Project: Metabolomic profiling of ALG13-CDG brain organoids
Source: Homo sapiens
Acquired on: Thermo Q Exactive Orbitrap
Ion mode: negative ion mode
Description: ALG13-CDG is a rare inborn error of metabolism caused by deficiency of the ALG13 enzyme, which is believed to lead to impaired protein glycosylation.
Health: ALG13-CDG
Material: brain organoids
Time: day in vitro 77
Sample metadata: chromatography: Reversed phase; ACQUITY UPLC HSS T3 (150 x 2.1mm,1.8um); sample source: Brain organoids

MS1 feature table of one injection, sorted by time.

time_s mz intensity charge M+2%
626 164.896 1.1e6 - -
627 158.893 8.8e5 - -
627 161.894 1.0e6 - -
628 130.944 1.2e7 - -
628 156.895 1.5e6 - -
629 171.041 3.7e6 1 -
629 203.067 2.8e6 1 -
629 127.051 1.4e6 - -
629 259.022 7.5e6 - -
629 168.991 4.2e6 - -
629 199.038 1.5e6 - -
631 168.991 1.2e7 - -
631 104.044 1.2e6 - -
632 197.043 5.2e5 - -
634 155.002 9.0e6 - -
634 100.934 6.3e6 - -
634 204.904 1.3e6 - -
634 130.944 1.3e7 - -
636 194.095 1.3e6 - -
636 119.035 6.9e6 - -
636 117.929 4.3e6 - -
636 158.893 8.6e5 - -
638 100.004 5.3e6 1 -
638 132.030 9.4e5 - -
640 78.959 9.3e6 - -
640 268.916 3.8e6 - -
640 200.859 5.3e5 - -
640 250.994 7.5e6 1 2
640 338.988 6.4e6 1 2
640 266.967 1.5e6 - -
640 288.949 1.1e6 - -
640 356.999 1.0e6 - -
641 332.996 5.5e5 - -
642 278.988 2.5e6 - -
642 360.970 9.6e5 - -
646 154.975 1.3e6 - -
647 130.944 1.2e7 - -
647 158.893 8.6e5 - -
649 130.944 1.3e7 - -
649 144.030 2.2e6 1 -
651 82.954 5.7e5 - -
653 190.072 1.1e7 1 -
654 115.040 1.0e7 - -
656 148.008 9.6e5 - -
657 130.944 1.3e7 - -
660 174.077 1.7e6 - -
661 158.893 9.1e5 - -
661 197.043 2.5e6 1 -
661 225.038 1.3e6 - -
664 323.028 9.3e6 1 2
665 182.997 8.3e5 - -
667 89.025 1.2e7 - -
668 130.944 1.3e7 - -
668 121.030 4.2e6 - -
668 132.924 4.2e6 - -
668 251.015 8.2e5 - -
669 158.119 4.9e6 - -
669 197.007 3.8e6 - -
669 169.012 9.3e6 - -
669 176.909 1.0e6 - -
669 173.910 6.5e5 - -
671 130.944 1.2e7 - -
671 160.062 7.2e6 1 -
675 130.944 1.3e7 - -
675 92.975 7.4e5 - -
677 145.992 1.2e6 - -
680 96.970 1.8e7 - -
680 133.051 2.1e6 - -
680 347.039 1.8e6 1 -
681 362.050 1.3e6 1 -
681 332.199 6.1e5 1 -
683 87.045 8.8e6 - -
684 130.944 1.3e7 - -
685 96.970 1.7e7 - -
686 216.088 3.1e6 1 3
687 96.970 1.3e7 - -
687 113.025 1.3e6 - -
688 180.042 1.8e6 1 -
688 266.076 5.7e5 - -
690 204.088 9.5e5 - -
691 144.030 4.7e6 1 -
691 103.040 1.6e7 - -
691 155.002 8.8e6 - -
691 176.057 2.4e6 1 -
691 390.231 6.6e5 - -
692 130.944 1.2e7 - -
692 119.035 5.8e6 - -
693 87.045 1.3e7 - -
694 352.158 4.6e6 1 2
695 234.135 2.0e6 - -
695 174.114 1.1e6 - -
695 251.071 9.1e5 1 -
695 103.040 1.6e7 - -
697 130.944 1.2e7 - -
698 166.018 6.6e5 - -
698 130.944 1.3e7 - -
698 101.025 1.1e7 - -
698 162.023 2.8e6 1 -
698 153.020 7.7e5 - -
699 212.075 6.8e6 - -
